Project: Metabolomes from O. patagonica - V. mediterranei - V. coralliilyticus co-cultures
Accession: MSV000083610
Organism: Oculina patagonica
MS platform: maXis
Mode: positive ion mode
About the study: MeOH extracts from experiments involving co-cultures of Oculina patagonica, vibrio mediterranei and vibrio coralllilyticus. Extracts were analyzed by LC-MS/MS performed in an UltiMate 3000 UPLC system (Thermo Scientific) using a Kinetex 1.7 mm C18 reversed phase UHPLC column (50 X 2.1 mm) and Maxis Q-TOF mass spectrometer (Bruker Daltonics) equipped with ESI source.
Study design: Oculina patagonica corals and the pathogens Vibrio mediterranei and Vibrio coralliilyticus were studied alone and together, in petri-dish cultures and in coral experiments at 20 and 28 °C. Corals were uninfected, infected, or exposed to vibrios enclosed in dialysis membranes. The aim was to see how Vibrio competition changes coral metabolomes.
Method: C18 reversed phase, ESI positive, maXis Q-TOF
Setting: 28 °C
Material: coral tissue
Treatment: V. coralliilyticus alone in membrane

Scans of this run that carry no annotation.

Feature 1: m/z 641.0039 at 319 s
S (over 50%): 602.027
M (10 to 50%): 208.850 / 212.910 / 237.106 / 262.249 / 361.983 / 364.981 / 392.061 / 414.967 / 436.736 / 442.175 / 447.291 / 456.001 / 478.977 / 482.265 / 501.488 / 503.043 / 518.000 / 521.556 / 529.254 / 529.673 / 540.887 / 547.449 / 597.996 / 603.035 / 637.981
W (up to 10%): 272.743 / 411.075

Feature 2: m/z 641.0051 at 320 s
S (over 50%): 602.021
M (10 to 50%): 135.083 / 144.997 / 183.024 / 202.182 / 227.139 / 262.256 / 332.040 / 351.832 / 353.245 / 380.434 / 442.834 / 465.656 / 481.010 / 490.959 / 516.198 / 518.541 / 519.488 / 531.029 / 539.189 / 540.007 / 546.035 / 548.996 / 590.092 / 603.019 / 603.109 / 604.053 / 618.108

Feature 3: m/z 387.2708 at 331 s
S (over 50%): 387.269
M (10 to 50%): 136.922 / 195.123
W (up to 10%): 136.074 / 205.890 / 209.139 / 252.103 / 285.959 / 313.029 / 333.954

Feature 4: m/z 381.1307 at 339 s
S (over 50%): 381.136
M (10 to 50%): 120.975 / 133.971 / 136.080 / 173.051 / 233.234 / 285.268 / 289.990 / 302.023 / 309.953 / 334.204
W (up to 10%): 136.007 / 241.058 / 243.971 / 258.999 / 266.988 / 288.934 / 289.071 / 289.931 / 295.724 / 297.995 / 311.198 / 353.951 / 365.978

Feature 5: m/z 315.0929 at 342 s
S (over 50%): 225.044
M (10 to 50%): 207.033 / 223.065 / 226.042 / 227.038 / 281.050 / 299.061
W (up to 10%): 208.033 / 209.003 / 265.025 / 283.029 / 300.059

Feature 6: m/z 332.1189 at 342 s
S (over 50%): 225.042
M (10 to 50%): 207.029 / 223.064 / 224.066 / 226.045 / 227.034 / 281.052 / 299.060
W (up to 10%): 208.035 / 208.072 / 209.016 / 284.030 / 285.022 / 300.064

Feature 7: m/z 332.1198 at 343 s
S (over 50%): 207.032 / 225.043
M (10 to 50%): 208.026 / 223.068 / 224.065 / 226.041 / 227.037 / 281.052 / 299.058
W (up to 10%): 149.060 / 162.877 / 204.896 / 205.089 / 209.023 / 210.012 / 254.184 / 283.030 / 297.076 / 299.097 / 300.070 / 301.071 / 311.183

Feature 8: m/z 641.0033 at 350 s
S (over 50%): 500.493 / 602.024
M (10 to 50%): 157.086 / 207.025 / 217.084 / 262.258 / 262.305 / 272.975 / 297.208 / 300.130 / 300.910 / 308.268 / 371.036 / 430.987 / 438.156 / 454.947 / 462.518 / 492.975 / 500.788 / 518.502 / 519.481 / 539.333 / 557.204 / 562.063 / 603.017 / 609.505 / 624.393 / 641.013

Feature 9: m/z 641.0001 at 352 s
S (over 50%): 332.182 / 500.477 / 602.017 / 603.028
M (10 to 50%): 162.998 / 259.158 / 260.172 / 262.255 / 331.195 / 351.180 / 383.079 / 400.105 / 465.238 / 473.123 / 489.127 / 492.965 / 518.502 / 518.633 / 536.994 / 565.997 / 587.397 / 597.114 / 599.033 / 604.023 / 605.089 / 605.262 / 623.021 / 636.299

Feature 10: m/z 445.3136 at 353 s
S (over 50%): 445.316
W (up to 10%): 123.122 / 187.140 / 207.102 / 232.929 / 295.198 / 304.189 / 331.212 / 365.264 / 381.168 / 405.157 / 437.195

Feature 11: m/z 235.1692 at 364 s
S (over 50%): 179.105 / 235.167
M (10 to 50%): 123.044 / 180.107
W (up to 10%): 106.920 / 107.046 / 136.080 / 163.110 / 213.014 / 219.149 / 233.154

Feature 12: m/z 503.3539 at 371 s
S (over 50%): 503.350
M (10 to 50%): 113.003 / 248.082 / 435.164
W (up to 10%): 133.097 / 181.988 / 297.889 / 321.042 / 322.962 / 331.216 / 332.219 / 349.131 / 384.845 / 418.150 / 419.206 / 437.014 / 446.277 / 463.256

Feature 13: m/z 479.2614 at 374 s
S (over 50%): 479.259
M (10 to 50%): 104.114 / 183.054 / 267.167 / 439.296
W (up to 10%): 184.065 / 224.066 / 243.016 / 282.903 / 309.063 / 349.138 / 355.074 / 365.109 / 366.133 / 373.131 / 387.184 / 405.237 / 415.829 / 444.191 / 457.059

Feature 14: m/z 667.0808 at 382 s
S (over 50%): 622.030
M (10 to 50%): 540.007 / 623.034
W (up to 10%): 477.993 / 558.015

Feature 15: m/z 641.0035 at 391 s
S (over 50%): 262.254 / 337.291 / 500.480 / 518.503 / 602.026
M (10 to 50%): 235.064 / 245.233 / 307.333 / 374.238 / 379.041 / 403.348 / 463.090 / 463.273 / 474.757 / 478.204 / 497.164 / 501.499 / 505.344 / 517.417 / 519.489 / 540.025 / 565.092 / 594.966 / 625.021 / 626.496 / 638.353 / 638.529 / 639.370

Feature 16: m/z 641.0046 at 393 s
S (over 50%): 518.502
M (10 to 50%): 133.101 / 242.210 / 244.210 / 262.252 / 263.256 / 315.227 / 337.283 / 345.233 / 356.210 / 356.233 / 374.213 / 374.242 / 377.321 / 453.209 / 500.479 / 501.482 / 511.695 / 519.497 / 542.576 / 544.504 / 597.032 / 602.028 / 622.032 / 624.465 / 625.466 / 633.435 / 639.413

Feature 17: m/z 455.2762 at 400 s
S (over 50%): 455.277
M (10 to 50%): 183.033 / 223.146 / 230.996 / 259.113 / 351.940
W (up to 10%): 193.016 / 226.896 / 270.924 / 306.203 / 330.839 / 368.039 / 393.201 / 427.073

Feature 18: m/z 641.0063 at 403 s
S (over 50%): 500.483 / 518.495
M (10 to 50%): 180.118 / 207.090 / 262.247 / 273.067 / 308.255 / 309.266 / 331.230 / 334.288 / 339.189 / 356.236 / 374.232 / 387.236 / 399.237 / 474.484 / 501.475 / 516.484 / 519.490 / 538.986 / 539.994 / 548.095 / 622.321 / 624.457 / 625.460 / 625.486 / 626.494 / 638.315

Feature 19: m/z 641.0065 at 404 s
S (over 50%): 500.484 / 518.491
M (10 to 50%): 104.965 / 115.089 / 129.109 / 205.194 / 245.242 / 262.220 / 262.257 / 263.261 / 275.243 / 280.272 / 337.281 / 339.192 / 351.219 / 354.244 / 356.232 / 398.235 / 442.175 / 443.226 / 501.469 / 518.668 / 519.509 / 593.010 / 619.958 / 624.457 / 625.504 / 638.565

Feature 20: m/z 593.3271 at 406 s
S (over 50%): 593.333
M (10 to 50%): 352.252
W (up to 10%): 331.268 / 334.244 / 357.100 / 383.233 / 402.857 / 409.159 / 471.885

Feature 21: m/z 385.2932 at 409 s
S (over 50%): 385.291
M (10 to 50%): 245.981 / 339.198
W (up to 10%): 123.113 / 175.981 / 247.175 / 269.941 / 277.265 / 293.218 / 294.925 / 313.164 / 324.224 / 346.175 / 350.119

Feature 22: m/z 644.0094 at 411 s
S (over 50%): 262.254 / 500.480 / 518.487
M (10 to 50%): 117.098 / 147.114 / 184.076 / 193.195 / 235.037 / 238.222 / 246.967 / 260.245 / 308.251 / 309.265 / 334.316 / 374.228 / 391.317 / 501.484 / 519.490 / 520.490 / 601.515 / 624.458 / 625.466 / 637.985 / 641.536 / 642.455 / 644.010
W (up to 10%): 362.235 / 424.992

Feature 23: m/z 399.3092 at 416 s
S (over 50%): 399.308
M (10 to 50%): 247.935
W (up to 10%): 177.052 / 279.042 / 331.946 / 339.143 / 355.961 / 397.230

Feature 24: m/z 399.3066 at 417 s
S (over 50%): 399.308
M (10 to 50%): 115.965 / 116.961 / 198.058 / 205.019 / 334.927 / 361.026
W (up to 10%): 109.075 / 129.017 / 249.932 / 271.938 / 311.952 / 313.940 / 395.970

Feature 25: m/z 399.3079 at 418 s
S (over 50%): 399.312
M (10 to 50%): 254.960 / 265.921 / 337.215
W (up to 10%): 123.008 / 230.992 / 243.940 / 245.930 / 271.959 / 298.346 / 327.408 / 336.961 / 343.227 / 358.159 / 371.227 / 371.975

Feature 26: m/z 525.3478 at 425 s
S (over 50%): 525.348
M (10 to 50%): 134.017 / 174.123
W (up to 10%): 117.087 / 176.994 / 207.142 / 255.290 / 262.151 / 291.221 / 294.170 / 303.187 / 316.905 / 333.132 / 473.376

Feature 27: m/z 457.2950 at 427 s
S (over 50%): 165.090 / 175.145 / 177.167 / 281.226 / 372.970 / 381.969
M (10 to 50%): 245.036 / 399.240 / 455.250

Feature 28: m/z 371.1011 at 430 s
S (over 50%): 266.996 / 285.013
M (10 to 50%): 149.048 / 152.155 / 169.034 / 183.951 / 268.003 / 268.988 / 269.991 / 270.961 / 281.050 / 283.027 / 286.014 / 286.164 / 287.001 / 299.065 / 300.062 / 323.268 / 326.033 / 355.068 / 356.061 / 368.423 / 369.444
W (up to 10%): 250.968 / 260.161 / 337.939 / 346.158 / 357.060

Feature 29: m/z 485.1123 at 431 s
S (over 50%): 485.115
M (10 to 50%): 223.061 / 224.062 / 225.042 / 225.063 / 226.047 / 300.066
W (up to 10%): 150.039 / 167.059 / 171.034 / 189.183 / 207.036 / 208.030 / 209.027 / 227.045 / 229.048 / 281.054 / 282.060 / 283.045 / 284.050 / 285.015 / 291.226 / 299.063 / 301.056 / 302.068 / 337.011 / 356.060 / 357.077

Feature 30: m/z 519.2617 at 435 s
S (over 50%): 519.263
M (10 to 50%): 200.951 / 251.047 / 307.128 / 335.134 / 363.178 / 364.162 / 406.105 / 464.522
W (up to 10%): 243.907 / 344.193 / 419.236 / 477.062

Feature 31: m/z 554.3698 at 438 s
S (over 50%): 554.372
W (up to 10%): 117.095 / 156.986 / 189.042 / 200.109 / 217.199 / 295.140 / 297.242 / 313.265 / 327.212 / 329.226 / 330.329 / 366.326 / 381.815 / 382.973 / 386.222 / 430.516 / 488.313 / 497.292 / 505.340

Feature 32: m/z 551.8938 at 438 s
S (over 50%): 205.161 / 205.849 / 317.188 / 326.315 / 413.175 / 424.667 / 487.191
M (10 to 50%): 224.066 / 230.871 / 445.263 / 497.382 / 521.254 / 541.423

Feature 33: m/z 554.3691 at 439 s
S (over 50%): 554.376
M (10 to 50%): 123.005 / 517.110
W (up to 10%): 255.172 / 265.087 / 268.238 / 295.200 / 324.008 / 335.251 / 371.232 / 385.184 / 407.850 / 431.211 / 447.320 / 448.299 / 481.737 / 505.314 / 508.864 / 552.241 / 552.354

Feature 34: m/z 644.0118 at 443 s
S (over 50%): 500.490 / 518.493 / 519.500 / 644.016
M (10 to 50%): 107.968 / 126.025 / 185.133 / 235.209 / 262.257 / 277.284 / 280.266 / 308.251 / 326.680 / 334.313 / 343.226 / 356.234 / 374.238 / 424.891 / 463.194 / 501.492 / 516.495 / 518.539 / 527.275 / 528.878 / 624.455 / 625.513 / 641.536 / 642.474

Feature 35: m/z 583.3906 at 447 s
S (over 50%): 583.395
M (10 to 50%): 207.035 / 211.096 / 242.939 / 283.271 / 359.074 / 383.018 / 445.287 / 475.990 / 483.390 / 500.477 / 502.099 / 558.003
W (up to 10%): 161.100 / 327.310 / 331.959 / 393.817 / 543.163 / 549.503 / 558.065

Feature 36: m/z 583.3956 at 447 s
S (over 50%): 558.023 / 583.401
M (10 to 50%): 157.123 / 282.987 / 329.205 / 447.301 / 494.018 / 505.336 / 506.312 / 551.503
W (up to 10%): 122.066 / 180.815 / 223.991 / 266.890 / 371.217 / 389.222 / 390.253 / 391.101 / 402.909 / 435.228 / 464.982 / 471.403 / 476.024 / 478.987 / 501.101 / 580.362 / 581.437

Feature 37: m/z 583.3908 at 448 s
S (over 50%): 583.391
M (10 to 50%): 558.014
W (up to 10%): 189.028 / 219.171 / 251.095 / 254.067 / 255.156 / 313.212 / 314.283 / 331.215 / 386.955 / 402.977 / 416.294 / 430.300 / 433.981 / 448.374 / 469.188 / 495.299 / 503.295 / 505.332 / 543.154 / 559.018 / 564.388 / 566.423

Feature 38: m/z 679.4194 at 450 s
S (over 50%): 679.427
M (10 to 50%): 115.077 / 123.120 / 146.096 / 165.166 / 294.319 / 417.220 / 495.157 / 553.532 / 572.498 / 676.451 / 676.561
W (up to 10%): 154.882 / 201.131 / 219.187 / 306.764 / 361.241 / 376.249 / 396.285 / 399.158 / 424.229 / 510.513 / 545.724 / 621.435 / 622.009 / 648.652 / 676.410 / 677.405

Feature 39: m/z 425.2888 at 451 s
S (over 50%): 425.288
M (10 to 50%): 233.196 / 361.156 / 364.289 / 367.235
W (up to 10%): 159.106 / 272.253 / 333.133 / 363.278 / 389.247 / 423.224

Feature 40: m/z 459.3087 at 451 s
S (over 50%): 459.310
M (10 to 50%): 400.300
W (up to 10%): 132.109 / 148.009 / 206.899 / 225.054 / 228.052 / 281.219 / 296.929 / 322.221 / 457.279 / 457.344

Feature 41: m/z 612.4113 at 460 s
S (over 50%): 612.417
M (10 to 50%): 117.078 / 379.249 / 413.208
W (up to 10%): 115.021 / 135.050 / 210.072 / 249.189 / 256.827 / 267.268 / 268.095 / 295.061 / 340.193 / 352.286 / 359.026 / 365.148 / 368.186 / 371.236 / 389.247 / 416.220 / 447.292 / 451.203 / 456.107 / 503.923 / 556.877 / 558.022 / 588.452 / 610.378

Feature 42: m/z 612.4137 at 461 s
S (over 50%): 612.418
M (10 to 50%): 274.196
W (up to 10%): 117.090 / 175.132 / 255.129 / 256.166 / 297.194 / 312.077 / 315.199 / 331.250 / 339.309 / 349.235 / 362.231 / 370.323 / 372.255 / 389.260 / 429.260 / 431.060 / 447.261 / 447.286 / 452.170 / 471.241 / 543.419 / 551.215 / 562.356 / 599.321 / 609.994 / 610.338

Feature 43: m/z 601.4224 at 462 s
S (over 50%): 117.093 / 301.215 / 389.255
M (10 to 50%): 99.043 / 119.045 / 124.006 / 161.038 / 175.131 / 204.065 / 297.801 / 302.214 / 313.198 / 331.214 / 349.255 / 352.260 / 356.221 / 371.240 / 374.239 / 390.250 / 409.269 / 417.023 / 447.290 / 488.331 / 505.279 / 505.334 / 506.329 / 520.344 / 598.536

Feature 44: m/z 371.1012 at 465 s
S (over 50%): 266.999 / 285.008
M (10 to 50%): 149.043 / 167.053 / 267.998 / 268.980 / 281.051 / 286.008 / 299.059 / 355.067
W (up to 10%): 151.023 / 225.041 / 250.966 / 265.026 / 269.975 / 282.042 / 283.031 / 287.010 / 300.064 / 301.060 / 303.016 / 339.043 / 357.066

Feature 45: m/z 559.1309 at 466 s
S (over 50%): 559.131
W (up to 10%): 209.025 / 223.066 / 224.066 / 225.045 / 225.058 / 226.047 / 227.041 / 229.034 / 267.006 / 268.000 / 268.998 / 269.993 / 281.050 / 282.058 / 283.053 / 284.052 / 285.008 / 286.007 / 287.007 / 299.064 / 300.063 / 301.065 / 302.060 / 355.071 / 356.071 / 357.068 / 358.075

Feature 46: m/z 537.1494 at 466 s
S (over 50%): 223.067 / 225.042 / 285.008 / 299.062 / 355.070
M (10 to 50%): 207.029 / 224.063 / 226.041 / 266.998 / 268.000 / 281.049 / 300.061 / 356.069 / 357.067
W (up to 10%): 147.071 / 149.011 / 149.041 / 208.028 / 209.031 / 227.040 / 268.985 / 283.057 / 286.007 / 287.003 / 301.066 / 339.031 / 341.019 / 371.101

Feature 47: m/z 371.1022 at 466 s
S (over 50%): 266.998 / 285.012
M (10 to 50%): 167.065 / 268.004 / 268.984 / 281.052 / 286.018 / 286.926 / 287.010 / 299.061 / 309.214 / 355.083
W (up to 10%): 149.042 / 151.027 / 161.017 / 265.020 / 278.099 / 283.031 / 284.026 / 284.278 / 300.055 / 301.057 / 303.014 / 304.031 / 307.043 / 322.157 / 332.292 / 368.424

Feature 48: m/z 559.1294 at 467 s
S (over 50%): 559.126
M (10 to 50%): 124.010 / 208.038 / 210.040 / 224.063 / 225.025 / 225.058 / 227.052 / 244.847 / 281.051 / 283.050 / 286.989 / 287.143 / 299.070 / 301.054 / 356.104 / 357.079 / 392.722 / 476.006 / 497.378 / 557.336 / 557.381
W (up to 10%): 376.108

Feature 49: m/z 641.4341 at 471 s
S (over 50%): 641.437
M (10 to 50%): 117.090 / 262.254 / 500.489 / 518.495 / 639.570
W (up to 10%): 127.030 / 153.005 / 175.125 / 238.251 / 245.234 / 308.256 / 333.299 / 374.230 / 374.291 / 379.366 / 383.311 / 386.197 / 391.306 / 423.204 / 430.664 / 445.263 / 500.567 / 525.271 / 606.457 / 622.434 / 638.544 / 639.718

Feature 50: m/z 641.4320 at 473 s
S (over 50%): 641.436
M (10 to 50%): 262.260 / 389.261 / 398.238 / 500.476 / 518.491 / 624.459
W (up to 10%): 138.907 / 193.146 / 235.149 / 280.268 / 280.290 / 281.260 / 318.300 / 374.239 / 380.865 / 384.228 / 390.239 / 401.247 / 447.273 / 448.260 / 464.373 / 505.336 / 519.486 / 544.516 / 545.341 / 625.501 / 639.552

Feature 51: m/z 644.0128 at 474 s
S (over 50%): 641.439 / 641.947 / 642.437
M (10 to 50%): 262.252 / 500.479 / 502.493 / 518.486 / 519.479 / 519.504 / 642.090 / 644.005
W (up to 10%): 104.963 / 137.059 / 152.985 / 193.048 / 196.183 / 201.979 / 261.127 / 264.273 / 274.252 / 280.199 / 280.257 / 290.247 / 357.233 / 377.227 / 384.235 / 398.250 / 527.300
